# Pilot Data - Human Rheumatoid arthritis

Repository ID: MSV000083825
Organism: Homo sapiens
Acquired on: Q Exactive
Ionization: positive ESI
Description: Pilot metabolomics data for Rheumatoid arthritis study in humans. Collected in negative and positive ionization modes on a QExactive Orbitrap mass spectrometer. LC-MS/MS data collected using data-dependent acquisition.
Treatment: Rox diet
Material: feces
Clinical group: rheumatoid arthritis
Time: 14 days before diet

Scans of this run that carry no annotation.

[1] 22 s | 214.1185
mz[55.0547]=10 mz[70.0655]=5 mz[72.0811]=8 mz[82.0653]=92 mz[83.0492]=3 mz[84.0809]=8 mz[96.0444]=6 mz[100.0756]=3 mz[101.0598]=9 mz[114.0662]=19 mz[115.0502]=11 mz[122.0603]=3 mz[126.0557]=2 mz[136.0753]=2 mz[140.0342]=3 mz[140.0705]=3 mz[150.0553]=3 mz[150.0914]=4 mz[153.1026]=3 mz[154.0864]=2 mz[154.0976]=4 mz[154.9414]=2 mz[155.0817]=3 mz[168.0644]=5 mz[168.0773]=4 mz[168.1007]=7 mz[168.1137]=4 mz[172.9522]=10 mz[178.0617]=2 mz[178.0866]=3 mz[186.0764]=3 mz[190.9629]=3 mz[196.0598]=4 mz[196.0723]=3 mz[196.1086]=58 mz[214.1217]=100

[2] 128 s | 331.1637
mz[66.0145]=4 mz[70.0656]=8 mz[72.0809]=6 mz[84.0809]=16 mz[86.0965]=13 mz[129.1024]=10 mz[147.0837]=5 mz[187.0045]=6 mz[313.1197]=6 mz[331.1630]=100

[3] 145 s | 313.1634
mz[70.0655]=6 mz[72.0813]=5 mz[74.9116]=3 mz[84.0811]=11 mz[86.0964]=11 mz[92.9591]=3 mz[136.0756]=4 mz[166.0875]=4 mz[176.0574]=5 mz[277.0856]=7 mz[313.1608]=100

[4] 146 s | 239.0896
mz[144.0809]=100 mz[160.8674]=4 mz[175.1226]=5 mz[177.0876]=4 mz[193.1337]=6 mz[221.1289]=10 mz[239.0892]=71

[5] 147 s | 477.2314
mz[70.0654]=12 mz[72.0812]=15 mz[81.8841]=6 mz[84.0811]=19 mz[86.0968]=21 mz[136.0757]=7 mz[173.1290]=6 mz[215.1409]=8 mz[477.2312]=100

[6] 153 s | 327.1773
mz[69.0145]=3 mz[70.0655]=5 mz[84.0808]=10 mz[86.0964]=10 mz[88.8844]=4 mz[109.1424]=3 mz[161.0599]=13 mz[256.1425]=4 mz[267.1568]=9 mz[309.1687]=9 mz[327.1772]=100

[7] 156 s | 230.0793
mz[70.0655]=18 mz[79.8949]=5 mz[177.0660]=5 mz[194.1181]=9 mz[230.0793]=100

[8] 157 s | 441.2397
mz[70.0655]=4 mz[83.0857]=4 mz[84.0809]=2 mz[86.0966]=3 mz[126.0914]=5 mz[243.1248]=11 mz[298.1438]=3 mz[316.1545]=100 mz[441.2430]=16

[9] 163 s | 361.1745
mz[70.0654]=9 mz[72.0811]=7 mz[83.0857]=6 mz[84.0810]=11 mz[86.0965]=20 mz[120.0814]=8 mz[126.0914]=7 mz[148.0738]=19 mz[161.0598]=10 mz[209.8291]=7 mz[218.0781]=7 mz[233.1259]=10 mz[256.0983]=9 mz[361.1739]=100

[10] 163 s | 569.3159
mz[65.0901]=6 mz[70.0656]=19 mz[72.0812]=8 mz[80.0929]=5 mz[84.0809]=10 mz[86.0966]=13 mz[124.0780]=6 mz[178.0140]=6 mz[473.3828]=7 mz[487.6549]=7 mz[569.3140]=100

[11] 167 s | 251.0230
mz[56.9652]=11 mz[80.0494]=4 mz[89.0123]=4 mz[95.0853]=6 mz[150.1280]=6 mz[177.0543]=7 mz[177.9571]=4 mz[205.0503]=5 mz[207.0328]=13 mz[224.9889]=5 mz[233.0120]=6 mz[233.0450]=6 mz[233.1221]=4 mz[251.0228]=100

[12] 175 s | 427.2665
mz[70.0654]=11 mz[72.0810]=7 mz[80.9022]=4 mz[83.0856]=4 mz[84.0810]=7 mz[86.0965]=13 mz[116.0706]=4 mz[120.0811]=8 mz[249.0562]=4 mz[304.1733]=5 mz[367.2456]=7 mz[427.2690]=100

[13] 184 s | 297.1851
mz[60.9781]=43 mz[81.0704]=50 mz[83.0857]=40 mz[84.0810]=62 mz[101.0267]=43 mz[123.0313]=40 mz[212.1061]=41 mz[251.1795]=74 mz[269.0818]=100 mz[279.1573]=51

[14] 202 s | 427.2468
mz[69.0339]=15 mz[83.0856]=16 mz[95.0858]=15 mz[99.0441]=16 mz[107.0855]=14 mz[109.1015]=15 mz[127.0755]=17 mz[149.0964]=14 mz[161.0957]=14 mz[173.0966]=20 mz[175.0753]=45 mz[177.0910]=33 mz[189.0913]=13 mz[191.1069]=19 mz[215.1434]=16 mz[223.1475]=13 mz[265.1588]=21 mz[289.1589]=17 mz[303.1738]=13 mz[307.1684]=48 mz[321.1854]=17 mz[321.2212]=15 mz[325.1789]=36 mz[331.1700]=15 mz[349.1798]=32 mz[349.2173]=25 mz[363.2328]=27 mz[367.1884]=45 mz[367.2269]=32 mz[373.2181]=13 mz[381.2423]=37 mz[385.2010]=15 mz[391.2267]=52 mz[399.2534]=20 mz[409.2374]=83 mz[427.2528]=100

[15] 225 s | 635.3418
mz[70.0656]=4 mz[91.8651]=5 mz[126.0914]=4 mz[148.0735]=16 mz[155.1335]=4 mz[202.0841]=29 mz[204.0636]=13 mz[206.0796]=20 mz[269.7295]=4 mz[327.1678]=15 mz[331.1633]=100 mz[495.3566]=5

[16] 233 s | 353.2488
mz[51.9885]=31 mz[74.0903]=47 mz[81.0699]=81 mz[83.0858]=72 mz[83.9157]=36 mz[95.0856]=73 mz[105.0702]=53 mz[107.0856]=46 mz[109.1012]=44 mz[115.9391]=40 mz[119.0853]=54 mz[131.0853]=54 mz[145.1015]=75 mz[147.1167]=70 mz[157.1013]=100 mz[159.1172]=46 mz[317.2285]=55 mz[335.2360]=89

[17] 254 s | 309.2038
mz[64.0266]=5 mz[70.9880]=5 mz[81.0700]=11 mz[83.0857]=9 mz[84.0809]=17 mz[109.0651]=6 mz[126.0913]=9 mz[166.0865]=8 mz[291.1959]=6 mz[309.2039]=100

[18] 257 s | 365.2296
mz[74.0161]=5 mz[86.0964]=6 mz[126.0520]=11 mz[159.1172]=12 mz[262.2147]=10 mz[305.2098]=9 mz[365.2303]=100

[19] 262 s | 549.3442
mz[61.9570]=3 mz[87.0285]=3 mz[115.0280]=4 mz[115.9155]=4 mz[134.0968]=24 mz[180.1020]=100 mz[219.2247]=4 mz[257.1653]=41 mz[300.1837]=6 mz[305.1860]=8 mz[544.0882]=5

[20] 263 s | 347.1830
mz[58.0459]=4 mz[86.0966]=8 mz[133.9902]=5 mz[140.9213]=4 mz[150.9001]=4 mz[180.1024]=5 mz[180.8846]=5 mz[245.1518]=13 mz[287.1622]=5 mz[343.8675]=5 mz[347.1837]=100

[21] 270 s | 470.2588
mz[180.1025]=13 mz[253.1566]=8 mz[447.2423]=58 mz[465.2533]=100

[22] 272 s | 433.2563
mz[86.0963]=4 mz[331.2245]=16 mz[355.9380]=5 mz[373.2357]=16 mz[433.2570]=100

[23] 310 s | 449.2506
mz[59.9439]=35 mz[81.9760]=40 mz[150.0205]=45 mz[155.1511]=45 mz[221.2390]=45 mz[307.0355]=59 mz[389.2303]=100

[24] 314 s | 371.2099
mz[56.9652]=7 mz[98.9754]=12 mz[115.0065]=8 mz[116.9860]=9 mz[133.0172]=7 mz[134.9966]=4 mz[267.1633]=100 mz[269.1789]=13 mz[285.1739]=20 mz[307.1944]=3 mz[325.2050]=17 mz[343.2166]=8 mz[371.2114]=56

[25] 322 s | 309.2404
mz[63.0828]=4 mz[67.0548]=12 mz[81.0700]=9 mz[82.0445]=4 mz[84.9602]=7 mz[93.0699]=6 mz[95.0856]=13 mz[109.1010]=7 mz[119.0856]=6 mz[121.1013]=6 mz[176.0371]=5 mz[203.8965]=5 mz[271.1089]=5 mz[309.2393]=100

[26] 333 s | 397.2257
mz[56.9655]=4 mz[98.9753]=10 mz[115.0067]=4 mz[116.9860]=7 mz[133.0175]=4 mz[134.9964]=3 mz[293.1789]=100 mz[295.1951]=8 mz[311.1883]=8 mz[315.1990]=3 mz[333.2104]=4 mz[351.2212]=24 mz[369.2311]=9 mz[397.2267]=25

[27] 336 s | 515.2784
mz[57.0630]=5 mz[118.0930]=6 mz[142.9992]=8 mz[185.0108]=15 mz[203.0213]=61 mz[237.9804]=6 mz[413.1976]=13 mz[415.2147]=100 mz[431.2081]=8 mz[433.2246]=21 mz[456.5410]=7 mz[469.2459]=17

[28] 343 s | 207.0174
mz[115.9641]=100 mz[116.9719]=4 mz[133.9746]=42 mz[156.9904]=5 mz[165.9910]=9 mz[184.0016]=21

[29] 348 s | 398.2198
mz[130.9999]=16 mz[143.0001]=12 mz[145.0160]=9 mz[153.0210]=8 mz[157.0160]=12 mz[158.9952]=11 mz[167.0364]=11 mz[170.9952]=22 mz[171.0312]=10 mz[173.0108]=14 mz[174.9903]=43 mz[177.0061]=10 mz[181.0525]=15 mz[185.0109]=45 mz[187.0262]=10 mz[189.0057]=100 mz[191.0013]=13 mz[195.0676]=13 mz[199.0264]=34 mz[201.0413]=9 mz[203.0212]=62 mz[213.0421]=22 mz[215.0578]=52 mz[217.0352]=13 mz[217.0545]=21 mz[227.0581]=8 mz[271.0840]=69 mz[273.0789]=18 mz[284.0912]=9 mz[289.0940]=21 mz[299.1158]=59 mz[337.1671]=18 mz[339.1835]=42 mz[355.1772]=11 mz[373.1882]=29 mz[375.1836]=22

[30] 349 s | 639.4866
mz[321.2101]=38 mz[339.2209]=100 mz[357.2314]=69 mz[375.2419]=7 mz[639.4875]=8
